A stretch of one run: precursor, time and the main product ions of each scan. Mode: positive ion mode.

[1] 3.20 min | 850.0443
298.7706|105 327.9839|143 382.8094|103 536.9091|94 576.7908|89 586.9714|100 592.1151|110 592.8042|92 592.8879|122 617.9764|120 620.8401|84 637.4537|96 669.2003|93 751.6790|107 776.1946|84 807.9993|999 809.0064|328 847.3494|119

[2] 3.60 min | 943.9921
323.1420|84 376.9776|84 426.7338|82 556.9293|68 592.8141|69 608.0480|112 622.1170|131 631.8534|77 639.7822|61 641.0073|72 643.8244|68 644.3019|60 647.8184|63 658.3655|81 705.6555|65 770.8325|64 798.5234|85 943.9892|999

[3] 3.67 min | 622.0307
251.1061|145 252.9516|111 274.9857|94 319.1932|114 334.8367|102 340.8800|113 351.9658|102 420.7758|100 449.6722|114 452.7935|100 455.9801|103 476.9908|109 477.9873|145 510.7989|94 520.2152|100 549.7779|120 558.0287|92 622.0352|999

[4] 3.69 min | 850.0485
179.0384|76 234.0702|115 295.1156|92 296.0811|69 487.8703|69 543.9637|73 579.0646|79 619.8480|81 637.7780|70 644.7515|73 645.0781|97 650.9886|75 664.9574|72 675.9957|68 687.2385|71 687.5802|88 808.0041|999 808.9985|160

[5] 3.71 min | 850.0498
338.9496|102 390.9911|84 412.0278|129 448.8906|98 449.1567|88 473.1199|87 492.8534|114 501.0827|108 587.3336|112 594.7589|121 600.8613|88 602.5865|116 615.0612|90 628.2272|90 801.0786|105 807.9984|999 808.9846|282 810.0137|111

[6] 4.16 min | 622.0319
272.9261|83 273.0395|91 289.1389|107 329.9711|141 330.9985|90 338.9385|82 373.9273|125 412.1339|80 435.8073|75 458.0284|215 469.8435|91 530.9216|96 539.9921|88 543.0958|111 554.9988|96 558.9940|93 605.0304|93 622.0230|999

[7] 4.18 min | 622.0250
290.0156|109 299.1046|123 349.0107|147 365.9058|106 401.7377|127 411.4508|153 450.9568|136 453.9738|100 457.9813|118 458.8613|120 465.9923|123 478.0050|103 510.9778|111 526.9388|100 529.1707|112 532.7931|102 598.3024|105 622.0327|999

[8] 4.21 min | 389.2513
190.9050|85 218.9758|132 220.9081|64 245.0914|135 247.0851|110 260.9309|119 263.9108|132 299.1896|108 326.9009|84 389.2489|999

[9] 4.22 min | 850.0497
314.8758|115 350.0057|108 398.0476|94 453.9631|101 475.9282|103 505.1075|96 520.9865|139 529.0738|194 567.7864|93 669.3495|103 678.8426|103 682.6688|98 698.1458|110 779.9891|154 807.9990|999 808.0723|82 809.0286|111 834.2543|94

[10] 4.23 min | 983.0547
237.1816|118 316.9691|207 328.9282|176 385.2203|146 480.9835|112 565.7877|108 628.9202|125 659.7700|131 662.9608|112 700.7072|155 731.0641|127 735.0222|152 772.1615|110 820.8929|142 859.7701|110 915.1191|125 922.0037|999 923.0251|260

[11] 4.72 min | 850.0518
291.0126|101 299.1283|94 302.3408|93 309.1518|133 311.9185|110 424.7592|97 449.0766|175 560.7289|94 639.0598|149 668.8105|117 674.6458|91 684.8528|116 691.9095|94 692.0665|94 700.8746|97 808.0085|999 809.0026|214 818.9405|96

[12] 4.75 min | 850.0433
272.1554|156 352.8648|124 356.2170|183 422.9825|143 488.9086|196 509.8685|193 558.8198|141 598.8262|139 604.1256|175 626.7352|122 628.7913|137 630.0343|124 671.2119|122 703.0975|137 732.8213|168 799.0052|139 808.0056|999 808.9997|273

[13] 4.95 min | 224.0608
184.2063|323 189.0203|313 190.9949|206 191.0328|661 192.0173|450 207.0347|808 208.0449|426 209.0086|999 211.0010|313

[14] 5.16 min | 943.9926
275.1456|141 401.0619|63 427.8459|110 460.8824|108 474.1851|89 494.0614|73 529.0121|63 534.8572|77 544.9374|75 626.7950|79 682.0405|93 692.8765|72 706.6096|63 745.0571|111 762.8895|88 892.8525|80 924.7904|72 943.9908|999

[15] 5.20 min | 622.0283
207.9541|93 209.1141|102 234.8376|127 268.0450|113 268.9316|95 274.9343|97 344.9547|161 373.9380|106 387.0663|135 393.9549|92 394.8748|82 401.0470|100 413.9756|169 442.2411|124 451.0824|103 499.1505|95 499.8808|165 622.0255|999

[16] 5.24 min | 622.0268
275.0027|72 354.9424|114 365.1287|80 405.9894|76 415.9756|103 439.2580|88 445.0283|81 457.9809|83 466.9471|82 478.9905|126 529.5753|116 536.9755|74 540.0016|97 540.9938|85 559.0110|79 568.9803|110 593.3204|96 622.0280|999

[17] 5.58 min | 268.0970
167.0719|101 184.1093|139 201.1160|165 208.0963|153 212.1259|44 212.9408|75 213.1125|238 227.2601|131 235.1720|91 268.0935|999

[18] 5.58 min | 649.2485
234.9400|117 321.2106|77 336.1187|999 336.9258|111 337.1261|317 358.7027|90 370.8842|110 389.9511|99 429.1337|85 437.0558|83 453.0159|85 455.1071|105 461.9890|83 478.4984|94 479.2045|82 506.8274|82 525.0413|71 536.8591|101

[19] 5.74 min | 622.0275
179.1099|107 292.1533|116 330.0240|127 331.9113|118 352.9290|121 388.9491|99 392.0171|116 392.8311|177 407.8705|135 436.8509|97 476.0383|100 477.9936|143 501.0413|201 504.8437|161 512.5350|116 537.0131|150 540.0012|282 622.0333|999

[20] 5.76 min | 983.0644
344.9263|118 487.0982|94 564.8055|94 604.5401|119 604.9979|134 622.5855|111 680.7053|115 721.9838|108 726.7960|139 745.6934|134 780.6991|87 786.0245|94 870.9240|113 897.0185|100 904.8813|94 922.0121|999 923.0157|211 924.9888|149

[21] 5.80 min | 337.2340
247.1247|51 264.9875|67 286.0286|103 303.0055|102 305.0036|125 317.1718|80 319.1929|74 337.2360|999

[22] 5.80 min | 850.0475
277.1431|140 311.0753|127 336.1504|137 337.1071|135 545.7334|179 564.3752|219 565.0325|127 576.9434|125 592.7197|150 610.7971|156 632.3688|133 641.9191|139 746.1376|152 750.4656|179 789.9324|148 796.9916|133 808.0042|999 809.0065|125

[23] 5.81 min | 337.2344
176.9008|57 179.9761|134 202.1253|67 222.9595|90 251.0803|73 256.2626|124 265.1278|93 266.9191|84 279.1189|114 283.3168|84 301.1762|47 306.2022|80 309.1422|117 317.1593|107 320.8976|91 322.2022|76 335.1331|177 337.2316|999

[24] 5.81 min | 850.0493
267.9982|72 335.9853|117 471.2375|107 479.1922|73 507.0158|92 509.0687|77 540.5743|82 588.0209|77 636.6931|74 704.8481|72 710.0846|70 720.1548|83 727.0099|69 767.1069|69 769.9421|97 807.9977|999 808.9919|196 847.0256|84

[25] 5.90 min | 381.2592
171.0751|101 172.9003|107 189.0187|94 218.1123|115 250.9173|74 283.9601|126 288.9918|108 310.7688|116 338.2038|86 339.2204|79 347.3044|79 368.8600|80 381.2621|999

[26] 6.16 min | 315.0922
206.9522|70 207.0361|339 209.0351|85 214.0911|89 223.0643|75 225.0437|999 226.0428|116 227.0165|147 227.0417|92 228.0379|52 240.8800|88 260.0544|59 281.0483|164 283.0259|167 284.0359|108 299.0619|126 300.0598|70 301.0616|57

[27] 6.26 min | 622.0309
248.9924|190 271.0595|116 312.8944|127 344.0147|137 351.8364|114 413.9809|139 436.9459|99 475.9943|145 477.9773|110 498.9964|126 539.9986|186 556.9739|152 565.0584|120 566.5791|162 585.1445|183 600.6329|145 601.0652|162 622.0276|999

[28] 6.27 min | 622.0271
227.0122|126 241.1424|133 253.1960|90 277.0438|88 280.9848|119 287.9481|111 334.1575|99 343.1935|101 371.9589|108 391.0256|88 424.9125|81 468.4880|93 477.0935|105 527.0445|94 540.0042|190 558.0051|181 579.0898|83 622.0283|999

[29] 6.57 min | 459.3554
184.8877|58 211.1304|92 220.9400|90 261.0172|76 265.0178|142 296.9274|81 303.2008|49 354.9479|72 358.4026|46 371.1086|63 373.1052|66 399.3148|101 425.0935|55 459.3567|999

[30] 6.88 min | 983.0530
306.9029|125 422.2366|148 434.2235|142 440.2433|114 551.8101|220 594.0738|125 651.3118|146 723.7973|142 732.5471|148 766.9692|144 823.9349|125 922.0212|999 922.8365|129 923.0126|155 924.0457|142 928.8769|140 944.4770|155 970.5148|218

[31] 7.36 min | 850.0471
299.2593|291 305.0834|141 381.3089|156 394.3393|190 411.7180|115 436.7879|139 442.1224|182 488.1424|156 509.7729|127 542.5923|141 676.2688|162 728.9250|176 751.1255|117 755.4805|113 805.7205|106 807.4390|129 807.9897|999 817.0925|141

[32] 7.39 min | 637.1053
223.0752|118 275.1067|97 302.9534|106 303.9441|68 313.2717|88 323.1622|92 347.9765|76 361.0323|83 365.1389|92 372.9955|59 400.1966|94 416.0331|86 416.9699|94 455.9824|136 489.2842|88 562.8095|79 580.9432|101 637.1060|999

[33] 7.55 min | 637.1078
216.0340|59 223.0681|65 247.0095|55 328.9698|58 341.0224|70 341.9707|55 357.0784|55 359.0312|71 407.0036|58 412.7417|67 416.0367|83 475.1980|79 499.7815|59 537.7899|84 556.9790|58 575.3361|60 619.1060|125 637.1084|999

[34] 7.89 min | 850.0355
276.8453|155 293.0101|135 299.2447|218 355.2648|191 425.1811|156 475.2032|112 485.1164|116 525.0682|116 600.5855|108 616.5522|106 660.2533|139 708.2427|120 715.4827|170 772.2781|112 791.3647|145 808.0028|999 827.5629|124 834.3668|133

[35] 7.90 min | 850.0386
216.9181|84 260.2053|114 274.0100|112 299.2592|161 340.2463|92 364.2763|63 391.2151|85 411.8097|64 504.9380|100 511.1200|68 524.7884|73 652.1604|72 672.1877|68 681.1617|68 737.0886|84 790.1136|66 808.0023|999 832.2170|77

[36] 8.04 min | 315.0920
225.0434|516 226.0454|238 227.0199|186 228.9962|152 248.9888|243 249.9892|173 265.0181|999 266.0254|229 266.9994|942 268.0053|166 268.9914|245 281.0502|200 282.0479|160 283.0298|619 284.0343|448 285.0328|148 299.0612|874 300.0590|371

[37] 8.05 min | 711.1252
223.0625|86 226.0517|73 313.2692|85 342.0139|83 350.8440|88 357.0709|77 358.0451|92 361.0239|75 378.3000|75 383.2156|79 402.9798|73 434.2809|75 483.8763|77 500.0049|101 523.4772|77 619.3352|93 709.4769|91 711.1268|999

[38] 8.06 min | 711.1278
314.8370|57 344.9697|45 344.9897|52 346.9731|82 347.9835|46 355.0757|47 359.0560|46 362.0240|71 398.2901|58 415.0379|51 455.0689|48 490.0516|68 523.4952|75 537.4855|69 537.5177|47 691.5195|61 695.4666|51 711.1282|999

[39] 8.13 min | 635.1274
230.1281|78 266.9942|81 286.0175|81 301.0581|160 356.0675|75 357.0754|150 358.0854|82 373.0773|123 397.2203|68 400.9816|76 432.0762|69 432.1435|73 495.4187|76 529.7371|75 575.5841|106 580.1641|104 633.4503|89 635.1245|999

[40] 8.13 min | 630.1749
168.0759|193 190.9968|204 223.0627|579 225.0417|546 226.0537|145 268.9776|147 282.0482|247 283.0305|254 285.0143|303 299.0596|562 300.0653|180 301.0580|269 341.0133|158 355.0715|999 356.0781|327 360.0230|221 373.0812|351 557.1232|160

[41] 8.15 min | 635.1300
179.0560|107 196.8645|104 227.1258|117 233.1528|113 247.0112|156 249.0693|111 261.0324|125 283.0358|104 300.0655|255 301.0755|118 302.0632|104 346.9718|142 357.0656|212 358.0754|101 496.7971|118 575.2516|151 633.4597|153 635.1265|999

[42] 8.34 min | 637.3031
234.9459|94 274.9669|72 278.1519|123 285.1658|85 296.1087|80 308.7681|92 317.0284|161 337.0250|195 338.0244|142 353.2569|95 393.0938|514 426.9897|112 517.3320|114 525.1750|480 581.2515|999 582.2527|282 583.2581|125 635.1448|108

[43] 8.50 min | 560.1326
225.0596|92 226.0399|79 227.0437|47 269.9966|79 283.0355|52 286.0087|104 288.0143|51 299.0606|62 301.0602|152 302.0597|53 303.0496|92 356.0739|50 357.0706|108 358.0685|64 359.0685|56 362.0254|46 387.2681|47 560.1335|999

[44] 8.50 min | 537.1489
223.0666|370 224.0642|128 225.0421|824 227.0428|111 266.9986|385 268.9803|127 281.0531|153 285.0080|999 286.0119|210 287.0062|180 299.0615|803 300.0640|179 301.0594|166 303.0133|135 355.0684|883 358.0587|102 359.0253|141 373.0829|182

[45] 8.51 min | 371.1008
251.9600|59 266.9974|932 267.9991|97 268.9766|495 269.9779|103 270.9710|134 272.9364|69 281.0522|126 283.0283|221 285.0111|999 286.0107|438 287.0104|168 299.0632|588 300.0625|164 301.0694|69 303.0166|220 304.0264|81 355.0675|54

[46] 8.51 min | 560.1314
223.0625|64 224.0620|56 225.0583|73 226.0465|73 227.0410|96 228.0403|53 269.0007|55 286.0116|44 287.0045|67 288.0074|68 299.0636|74 300.0641|66 301.0597|86 302.0597|54 356.0698|84 357.0663|125 358.0691|105 560.1298|999

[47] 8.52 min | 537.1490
223.0625|287 224.0647|90 225.0429|494 266.9980|225 268.9826|116 281.0513|208 285.0092|815 286.0098|206 287.0090|126 299.0615|918 300.0615|235 301.0597|93 303.0210|142 355.0704|999 356.0717|268 357.0677|186 371.1033|82 373.0771|122

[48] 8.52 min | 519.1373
225.0393|262 250.9827|92 281.0536|279 299.0620|999 300.0617|454 301.0589|320 302.0603|83 324.9828|82 326.9608|137 341.0149|86 342.9997|87 344.9742|227 345.9860|146 359.0334|87 361.0381|90 364.9937|89 400.0036|89 433.0410|107

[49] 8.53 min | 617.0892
214.9870|119 288.9016|69 323.2638|70 375.0247|38 415.2370|41 419.9941|63 433.2878|64 435.0912|35 515.5190|69 559.1308|999 560.1331|453 561.1274|279 562.1320|93 564.2745|40 584.8683|95 614.3499|63

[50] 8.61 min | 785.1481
184.0682|128 195.0010|131 224.0841|131 359.0433|121 398.2477|199 399.9641|131 431.1710|156 436.6852|120 467.7722|164 478.0026|171 534.9056|153 543.0065|128 545.3340|129 578.5604|159 730.5184|133 782.5922|166 783.0648|141 785.1479|999

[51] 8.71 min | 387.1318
207.0930|30 250.9669|30 265.0309|30 267.0035|49 268.0064|30 280.0693|40 281.0516|218 282.0490|115 283.0370|137 286.0334|47 299.0640|999 300.0602|338 301.0636|63 303.0088|36 324.0529|33

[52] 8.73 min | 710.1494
204.0885|57 226.1198|54 227.0361|133 268.9984|61 299.0575|85 300.0683|98 301.0591|82 355.0656|85 362.0185|129 433.0850|92 451.1697|59 474.9526|59 497.0182|55 568.9772|68 571.4995|92 645.0127|56 708.5538|162 710.1521|999

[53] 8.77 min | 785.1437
184.0708|57 223.0624|60 225.0552|35 285.0182|83 299.0529|69 326.9695|35 349.9216|36 355.0776|72 357.0609|51 358.0639|48 359.0362|63 360.0217|63 361.0237|56 361.0514|38 416.0280|38 417.0348|42 419.0303|65 785.1419|999

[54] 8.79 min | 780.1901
223.0632|301 227.0226|244 281.0477|316 285.0082|298 299.0625|220 326.9691|261 341.0231|291 343.0060|219 355.0682|914 356.0793|269 359.0282|999 360.0349|279 371.1036|485 373.0713|209 400.9845|401 415.0396|674 416.0345|809 417.0562|234

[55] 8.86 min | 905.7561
276.2116|117 295.1016|125 304.0746|95 305.2357|99 339.2919|99 359.0303|119 399.1316|109 438.2328|97 478.7186|143 506.8924|106 511.1101|119 576.4650|140 580.9141|103 603.5200|91 659.1364|103 782.9966|192 904.0327|105 905.7538|999

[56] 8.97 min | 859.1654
184.0974|197 257.1112|151 305.0224|137 344.2997|151 355.0708|177 356.0640|169 402.8566|195 417.0452|326 575.5043|171 601.5132|209 602.5277|143 609.9905|149 627.2892|161 662.2957|213 745.0446|175 774.2981|151 780.9885|135 859.1696|999

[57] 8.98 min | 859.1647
225.8711|166 233.0836|154 256.9536|310 281.0536|158 332.9586|164 356.0782|282 400.9817|158 456.8183|213 475.0968|196 475.1844|145 478.0065|213 478.6663|186 493.0858|160 495.4229|160 498.7945|222 565.0516|173 805.5905|179 859.1636|999

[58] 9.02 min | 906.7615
196.8610|103 221.0097|107 235.1259|126 244.1332|148 380.8912|101 431.0959|143 551.5034|104 578.5258|122 601.5461|187 602.5156|165 603.5352|250 625.4937|109 630.2772|106 679.1907|111 698.0554|103 826.5027|130 905.0737|151 906.7583|999

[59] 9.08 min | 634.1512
223.0595|48 225.0406|50 225.0633|104 227.0401|85 285.0095|56 286.0116|70 287.0060|107 299.0634|71 301.0621|73 302.0597|56 355.0657|66 356.0708|119 357.0694|250 358.0664|278 359.0645|80 362.0291|80 432.0886|56 634.1500|999

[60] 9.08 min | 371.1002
200.0802|180 224.9266|90 225.0362|105 248.1218|99 250.9673|93 267.0019|681 268.9785|265 282.0478|96 285.0124|999 286.0050|293 287.0042|156 288.0168|153 288.9774|92 299.0564|275 301.0621|87 303.0197|225 305.0118|90 312.3203|99

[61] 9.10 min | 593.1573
225.0458|203 239.0981|524 240.0913|206 241.0982|289 266.9980|962 268.9825|480 285.0101|953 286.0090|235 299.0618|771 300.0662|261 303.0212|305 355.0689|999 356.0724|292 357.0618|286 373.0818|383 400.9873|431 418.9986|603 419.9898|313

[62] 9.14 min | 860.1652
219.1260|154 224.0645|114 303.0151|107 359.0557|142 360.0254|139 363.1925|136 400.9892|261 403.9574|142 416.1010|150 417.0327|218 418.0411|139 431.0782|110 566.8220|110 642.7942|122 647.0676|114 692.9965|123 711.5416|114 860.1658|999

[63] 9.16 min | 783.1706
184.0749|333 265.8508|115 281.0450|113 281.8367|100 299.0691|100 300.0717|91 304.8291|84 310.3110|142 342.0169|120 355.0684|166 356.0636|125 357.0696|208 442.9640|84 498.7747|95 523.4925|84 537.2036|87 593.5651|148 783.1733|999

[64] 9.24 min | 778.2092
223.0654|567 224.0653|81 225.0445|174 226.0460|75 281.0544|121 284.0258|75 285.0115|160 298.0831|80 299.0632|574 300.0603|102 355.0695|999 356.0757|207 357.0681|223 359.0293|305 360.0268|114 373.0739|83 429.0851|287 430.0891|138

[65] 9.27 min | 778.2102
184.0708|124 223.0628|524 224.0685|117 225.0459|114 281.0540|116 285.0077|205 299.0618|418 341.0156|126 355.0685|999 356.0735|250 357.0815|125 359.0338|336 360.0324|184 361.0382|177 371.1055|148 429.0876|502 430.0913|146 431.0876|211

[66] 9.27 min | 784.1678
184.0760|583 227.1136|213 269.0139|215 281.0600|171 299.0599|178 356.0749|183 357.0652|632 358.0659|192 431.0957|218 550.5173|178 571.5287|187 593.5533|222 629.5374|197 643.5225|171 651.0192|204 722.4871|159 781.1736|213 784.1691|999

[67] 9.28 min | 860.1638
238.1470|42 284.0382|48 299.0906|33 329.9612|33 355.0653|48 356.0665|80 357.0592|60 359.0220|51 360.0318|59 361.0246|43 416.0391|38 431.0886|51 433.0858|35 497.0612|33 564.0806|40 804.5718|33 856.6415|33 860.1718|999

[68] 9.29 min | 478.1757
221.0878|61 223.0622|337 225.0467|303 226.0439|130 227.0309|101 239.0960|129 266.9974|149 268.9826|49 281.0505|152 284.0620|77 285.0118|217 286.0380|46 297.0835|61 299.0609|999 300.0598|213 303.0342|54 355.0684|113 357.0578|68

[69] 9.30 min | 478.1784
207.0304|244 223.0597|239 225.0454|612 227.0194|248 239.0930|302 240.0968|149 241.0841|145 266.9946|303 281.0517|308 283.0464|219 285.0106|585 286.0124|199 299.0622|999 300.0625|181 301.0619|300 355.0670|197 356.0685|151 374.0882|137

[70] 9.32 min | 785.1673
184.0706|32 195.0109|30 261.0825|39 283.8177|33 338.1374|33 355.0721|31 356.0820|37 394.2971|40 414.2660|43 427.3729|32 431.0948|32 433.0778|37 475.2186|31 665.4235|30 783.1698|999 785.1640|557

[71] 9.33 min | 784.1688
223.0648|77 251.1743|56 306.2844|70 308.2675|55 349.1661|55 355.0707|118 357.0673|289 358.0652|53 359.0685|59 361.0277|76 385.1273|68 425.0858|65 431.0942|78 432.0875|54 485.1236|55 572.4254|61 619.3509|60 784.1647|999

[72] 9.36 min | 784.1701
184.0735|453 246.1167|273 269.8275|280 281.0471|277 301.0634|290 310.3146|315 346.9882|301 355.1613|280 357.0711|494 375.0861|339 497.3709|353 504.1353|273 522.3460|297 575.4931|325 593.5469|391 678.8853|277 697.3946|280 784.1663|999

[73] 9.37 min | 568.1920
223.0598|126 225.0418|170 226.0360|113 237.0805|999 266.9985|100 281.0501|230 282.2786|276 285.0073|355 299.0637|872 300.0622|95 301.0646|94 309.3291|94 310.3071|311 326.9663|93 355.0698|579 356.0711|172 359.0211|107 417.0289|132

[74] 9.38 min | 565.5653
173.0782|100 227.0229|218 237.0787|101 267.0069|107 281.0515|222 281.2896|147 282.2768|612 283.2832|120 299.0600|489 299.3074|148 309.3253|221 310.3093|999 311.3117|240 327.3371|103 355.0687|256 359.0294|179 371.1764|136 529.9705|112

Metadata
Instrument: maXis
Method: C18 reversed phase, ESI, maXis Q-TOF
Run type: blank
Data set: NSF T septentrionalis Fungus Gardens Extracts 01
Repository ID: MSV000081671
